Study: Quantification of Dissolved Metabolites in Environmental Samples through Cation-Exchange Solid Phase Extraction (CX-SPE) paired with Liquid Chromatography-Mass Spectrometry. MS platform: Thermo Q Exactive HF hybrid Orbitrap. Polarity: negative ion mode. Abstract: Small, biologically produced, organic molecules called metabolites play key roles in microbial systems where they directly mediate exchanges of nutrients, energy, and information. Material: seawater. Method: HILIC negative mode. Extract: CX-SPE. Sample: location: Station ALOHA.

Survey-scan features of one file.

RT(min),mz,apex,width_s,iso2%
17.93,139.006,7.4e4,84,-
17.99,143.035,5.7e4,22,-
18.02,135.030,8.5e4,13,-
18.04,157.011,5.1e4,10,-
18.17,309.886,1.2e5,20,-
18.25,61.116,1.6e5,5,-
18.25,146.024,6.8e4,159,-
18.25,61.026,5.5e4,6,-
18.25,171.102,5.0e4,5,-
18.27,61.001,2.9e5,7,-
18.27,61.017,1.2e5,6,-
18.27,159.030,7.1e4,5,-
18.30,141.000,1.4e5,188,-
18.30,283.629,6.0e4,389,-
18.35,212.018,6.7e4,46,-
18.40,61.998,7.3e4,45,-
18.47,196.976,1.9e5,10,-
18.53,212.134,6.0e4,11,-
18.55,107.024,4.1e5,31,-
18.55,69.008,1.6e5,12,-
18.61,61.027,6.5e4,34,-
18.63,257.968,2.9e5,50,-
18.63,125.899,6.9e4,19,-
18.65,114.935,7.8e4,11,-
18.68,125.035,2.1e5,40,-
18.68,137.046,6.9e4,30,-
18.70,66.009,4.0e5,6,-
18.70,146.035,1.5e5,55,-
18.70,69.008,1.4e5,6,-
18.70,123.019,1.1e5,41,-
18.70,160.062,1.1e5,7,-
18.70,76.003,1.0e5,17,-
18.70,104.024,8.9e4,5,-
18.70,172.051,8.5e4,4,-
18.70,117.020,8.4e4,4,-
18.70,204.089,7.9e4,39,-
18.70,199.073,7.1e4,5,-
18.70,217.073,6.8e4,11,-
18.70,211.074,6.4e4,11,-
18.70,116.034,5.1e4,25,-
18.70,176.065,5.0e4,37,-
18.70,125.071,5.0e4,7,-
18.70,112.051,4.9e4,14,-
18.73,114.935,8.4e4,10,-
18.84,61.001,2.1e5,8,-
18.93,270.992,1.3e5,12,-
18.93,112.996,6.7e4,12,-
19.07,125.899,6.1e4,71,-
19.09,61.001,1.6e5,6,-
19.09,212.017,5.8e4,32,-
19.14,61.027,6.1e4,31,-
19.17,61.116,1.4e5,14,-
19.17,61.017,9.6e4,7,-
19.17,61.036,5.1e4,22,-
19.21,108.019,3.8e5,13,-
19.21,94.004,1.4e5,7,-
19.21,84.019,1.4e5,10,-
19.21,76.987,1.3e5,7,-
19.21,135.030,1.1e5,20,-
19.21,137.046,1.0e5,8,-
19.21,196.062,9.0e4,5,-
19.21,154.062,8.9e4,13,-
19.21,135.067,8.8e4,7,-
19.21,100.003,6.8e4,15,-
19.21,119.035,5.7e4,6,-
19.21,168.041,4.9e4,10,-
19.22,162.067,3.9e5,13,-
19.22,149.046,3.6e5,5,-
19.22,186.078,3.5e5,10,-
19.22,147.067,3.4e5,13,-
19.22,172.062,2.9e5,4,-
19.22,138.067,2.9e5,13,-
19.22,160.051,2.8e5,10,-
19.22,116.024,2.6e5,7,-
19.22,146.072,2.5e5,11,-
19.22,202.073,2.4e5,7,-
19.22,173.046,2.4e5,8,-
19.22,144.056,2.2e5,16,-
19.22,173.083,2.1e5,8,-
19.22,198.078,2.0e5,10,-
19.22,135.056,1.8e5,9,-
19.22,89.013,1.7e5,8,-
19.22,114.019,1.7e5,45,-
19.22,96.056,1.7e5,20,-
19.22,140.046,1.6e5,6,-
19.22,184.063,1.6e5,11,-
19.22,123.019,1.5e5,13,-
19.22,201.078,1.5e5,13,-
19.22,120.019,1.5e5,6,-
19.22,108.056,1.5e5,9,-
19.22,69.008,1.5e5,10,-
19.22,178.062,1.4e5,12,-
19.22,139.051,1.4e5,18,-
19.22,193.073,1.4e5,5,-
19.22,134.072,1.3e5,13,-
19.22,174.067,1.2e5,8,-
19.22,210.079,1.2e5,9,-
19.22,117.020,1.2e5,6,-
19.22,225.090,1.2e5,10,-
19.22,191.057,1.2e5,17,-
19.22,76.003,1.1e5,7,-
19.22,104.024,1.1e5,10,-
19.22,151.062,1.1e5,14,-
19.22,203.094,1.0e5,8,-
19.22,159.031,1.0e5,11,-
19.22,188.057,1.0e5,8,-
19.22,156.056,1.0e5,12,-
19.22,161.083,1.0e5,16,-
19.22,176.082,9.9e4,7,-
19.22,174.078,9.7e4,6,-
19.22,147.030,9.7e4,5,-
19.22,255.100,9.3e4,6,-
19.22,143.036,9.2e4,6,-
19.22,158.072,8.8e4,15,-
19.22,115.029,8.8e4,5,-
19.22,199.062,8.7e4,7,-
19.22,229.084,8.7e4,4,-
19.22,162.078,8.7e4,9,-
19.22,207.089,8.3e4,4,-
19.22,117.045,8.0e4,6,-
19.22,95.060,7.8e4,6,-
19.22,97.003,7.6e4,6,-
19.22,94.040,7.6e4,5,-
19.22,93.045,7.5e4,5,-
19.22,243.100,7.3e4,22,-
19.22,149.035,7.3e4,4,-
19.22,226.074,7.2e4,8,-
19.22,169.051,7.1e4,11,-
19.22,87.019,6.9e4,134,-
19.22,155.036,6.9e4,7,-
19.22,182.047,6.9e4,5,-
19.22,215.094,6.7e4,20,-
19.22,190.062,6.7e4,7,-
19.22,176.057,6.3e4,7,-
19.22,223.074,5.9e4,8,-
19.22,199.074,5.9e4,14,-
19.22,189.041,5.6e4,6,-
19.22,170.047,5.5e4,12,-
19.22,240.089,5.5e4,6,-
19.22,123.067,5.4e4,8,-
19.22,244.084,5.4e4,44,-
19.22,230.069,5.2e4,13,-
19.22,181.073,5.1e4,12,-
19.22,192.078,5.1e4,6,-
19.24,205.997,7.6e4,11,-
19.25,212.132,6.9e4,87,-
19.25,198.967,6.7e4,14,-
19.25,61.027,5.4e4,12,-
19.30,114.935,8.7e4,30,-
19.39,61.002,1.6e5,5,-
19.39,212.019,5.6e4,45,-
19.52,114.935,6.8e4,5,-
19.52,172.071,5.3e4,30,-
19.58,122.071,6.3e4,14,-
19.58,191.999,6.0e4,10,-
19.63,244.976,9.6e4,14,-
19.63,114.935,7.9e4,12,-
19.65,131.043,5.2e4,13,-
19.66,61.027,5.9e4,19,-
19.71,61.017,5.3e4,16,-
19.73,61.001,1.6e5,5,-
19.73,312.012,6.6e4,69,-
19.74,182.490,6.4e4,16,-
19.86,61.002,2.5e5,5,-
19.87,98.955,9.5e4,101,-
19.89,61.036,7.0e4,71,-
19.92,370.864,8.2e4,109,-
19.96,244.906,8.9e4,164,-
20.02,61.001,3.4e5,4,-
20.02,212.134,6.3e4,20,-
20.09,61.115,1.4e5,8,-
20.09,155.946,4.9e4,56,-
20.14,139.006,8.0e4,85,-
20.19,210.060,1.8e5,24,-
20.19,61.115,8.3e4,7,-
20.20,133.059,1.1e5,35,-
20.20,117.020,8.6e4,7,-
20.22,86.024,3.8e5,178,-
20.22,94.004,1.5e5,6,-
20.22,61.027,5.8e4,16,-
20.23,212.017,6.7e4,75,-
20.23,180.926,5.5e4,25,-
20.28,165.078,1.1e5,49,-
20.28,117.045,7.0e4,84,-
20.28,229.084,6.4e4,20,-
20.28,227.105,6.3e4,58,-
20.28,246.100,6.1e4,11,-
20.30,61.003,9.6e4,10,-
20.30,160.062,8.9e4,37,-
20.30,114.935,7.1e4,18,-
20.30,185.046,6.4e4,10,-
20.37,61.027,6.3e4,5,-
20.37,84.044,4.9e4,25,-
20.40,112.985,1.1e5,280,-
20.46,187.062,2.9e5,26,-
20.46,440.861,8.6e4,126,-
20.46,172.051,7.9e4,25,-
20.46,155.036,7.8e4,7,-
20.46,146.965,7.6e4,138,-
20.46,137.046,7.6e4,26,-
20.46,169.051,7.2e4,10,-
20.46,147.056,6.9e4,21,-
20.48,96.976,3.4e5,216,-
20.48,188.939,3.0e5,359,-
20.48,111.055,2.5e5,125,-
20.48,61.116,1.6e5,18,-
20.48,92.032,7.3e4,39,-
20.48,212.131,6.4e4,34,-
20.48,241.085,5.6e4,22,-
20.48,61.009,5.1e4,20,-
20.48,215.094,5.0e4,59,-
20.50,150.067,4.3e5,93,-
20.50,123.056,4.2e5,119,-
20.50,124.051,4.0e5,43,-
20.50,122.967,3.7e5,385,-
20.50,118.941,3.0e5,162,-
20.50,294.904,3.0e5,178,-
20.50,189.078,2.9e5,57,-
20.50,177.078,2.5e5,49,-
20.50,144.056,2.2e5,35,-
20.50,190.073,1.9e5,87,-
20.50,216.089,1.6e5,25,-
20.50,127.050,1.5e5,29,-
20.50,108.056,1.2e5,49,-
20.50,188.057,1.2e5,22,-
20.50,205.073,1.2e5,28,-
20.50,193.073,1.2e5,27,-
20.50,191.094,1.0e5,23,-
20.50,104.024,1.0e5,6,-
20.50,119.061,9.8e4,41,-
20.50,310.878,8.4e4,67,-
20.50,180.077,8.3e4,21,-
20.50,164.065,8.3e4,7,-
20.50,143.035,7.7e4,8,-
20.50,204.089,7.6e4,24,-
20.50,203.057,7.3e4,26,-
20.50,239.106,6.4e4,21,-
20.50,61.027,6.1e4,12,-
20.50,255.101,5.8e4,11,-
20.50,211.277,5.4e4,48,-
20.50,237.090,5.4e4,34,-
20.50,178.073,5.1e4,7,-
20.50,172.071,5.1e4,37,-
20.50,212.878,5.1e4,52,-
20.50,92.013,5.1e4,15,-
20.50,164.057,4.9e4,7,-
20.51,208.935,8.2e4,175,-
20.51,176.057,7.5e4,7,-
20.51,220.084,6.8e4,7,-
20.51,141.066,5.9e4,21,-
20.51,217.084,5.3e4,10,-
20.53,400.869,1.8e5,92,-
20.53,61.998,7.7e4,163,-
20.59,164.082,1.1e5,36,-
20.64,114.935,7.2e4,13,-
20.66,95.975,5.5e4,14,-
20.67,61.115,9.6e4,4,-
20.71,116.959,6.2e4,58,-
20.71,506.833,5.5e4,58,-
20.72,170.047,5.7e4,15,-
20.72,61.027,5.7e4,14,-
20.74,185.083,1.1e5,15,-
20.74,227.058,5.2e4,55,-
20.74,188.094,5.0e4,14,-
20.76,61.116,1.6e5,6,-
20.76,330.871,8.4e4,187,-
20.76,156.943,5.9e4,49,-
20.76,286.891,5.1e4,63,-
20.79,227.102,6.3e4,21,-
20.84,166.957,1.9e5,360,-
20.84,183.067,1.0e5,48,-
20.84,176.082,7.5e4,32,-
20.84,157.086,5.4e4,91,-
20.85,114.935,1.0e5,12,-
20.85,200.058,9.0e4,9,-
20.85,230.105,7.2e4,6,-
20.85,219.089,7.2e4,12,-
20.87,217.073,7.0e4,7,-
20.87,189.041,5.3e4,7,-
20.90,61.001,3.0e5,13,-
20.90,61.036,5.4e4,8,-
20.90,212.134,5.3e4,10,-
20.97,127.050,1.3e5,16,-
20.98,205.487,5.8e4,15,-
21.02,132.867,1.2e5,8,-
21.02,232.925,9.6e4,113,-
21.02,134.864,6.4e4,22,-
21.03,115.039,1.3e5,247,-
21.03,178.934,5.3e4,32,-
21.05,114.935,8.7e4,19,-
21.10,61.115,9.3e4,4,-
21.12,132.039,5.5e4,35,-
21.13,124.051,3.5e5,37,-
21.13,200.094,8.6e4,21,-
21.16,144.975,1.8e5,212,-
21.16,125.899,6.4e4,28,-
21.18,61.116,1.4e5,7,-
21.18,143.107,1.3e5,143,-
21.21,192.078,5.3e4,15,-
21.23,90.970,1.7e5,220,-
21.23,142.040,7.7e4,6,-
21.23,218.105,5.4e4,20,-
21.25,89.013,2.0e5,6,-
21.25,94.992,1.8e5,112,-
21.25,228.089,1.2e5,25,-
21.25,158.047,1.0e5,14,-
21.25,117.020,1.0e5,13,-
21.25,232.084,8.6e4,7,-
21.25,242.105,6.9e4,21,-
21.25,109.941,6.7e4,93,-
21.25,226.074,6.2e4,20,-
21.25,230.069,5.8e4,11,-
21.28,61.002,2.8e5,8,-
21.28,114.935,8.8e4,13,-
21.28,84.990,7.6e4,54,-
21.29,212.018,6.6e4,31,-
21.34,115.029,8.6e4,6,-
21.38,272.019,4.8e4,13,-
21.39,137.940,2.3e5,163,-
21.39,268.925,1.3e5,154,-
21.41,139.006,7.4e4,19,-
21.44,82.040,4.3e5,42,-
21.44,228.070,6.6e4,12,-
21.44,293.177,6.3e4,9,-
21.44,416.843,5.3e4,19,-
21.46,92.050,1.5e5,391,-
21.46,199.062,8.1e4,13,-
21.46,61.036,5.7e4,6,-
21.46,96.987,5.6e4,67,-
21.46,244.084,5.2e4,19,-
21.47,173.957,1.1e5,204,-
21.47,129.091,1.1e5,193,-
21.47,61.017,1.1e5,6,-
21.47,182.047,6.0e4,6,-
21.47,350.871,5.9e4,68,-
21.47,168.077,5.2e4,20,-
21.47,157.011,5.2e4,12,-
21.49,61.996,3.1e5,218,-
21.49,334.897,2.5e5,184,-
21.49,101.023,1.5e5,277,-
21.49,125.899,7.8e4,7,-
21.49,227.105,7.1e4,13,-
21.49,436.836,6.6e4,18,-
21.49,212.132,6.5e4,41,-
21.51,101.060,2.6e5,471,-
21.51,61.116,1.4e5,11,-
21.51,61.005,4.9e4,19,-
21.54,106.016,1.4e5,7,-
21.54,173.035,7.5e4,101,-
21.54,99.008,5.2e4,50,-
21.54,117.029,5.1e4,5,-
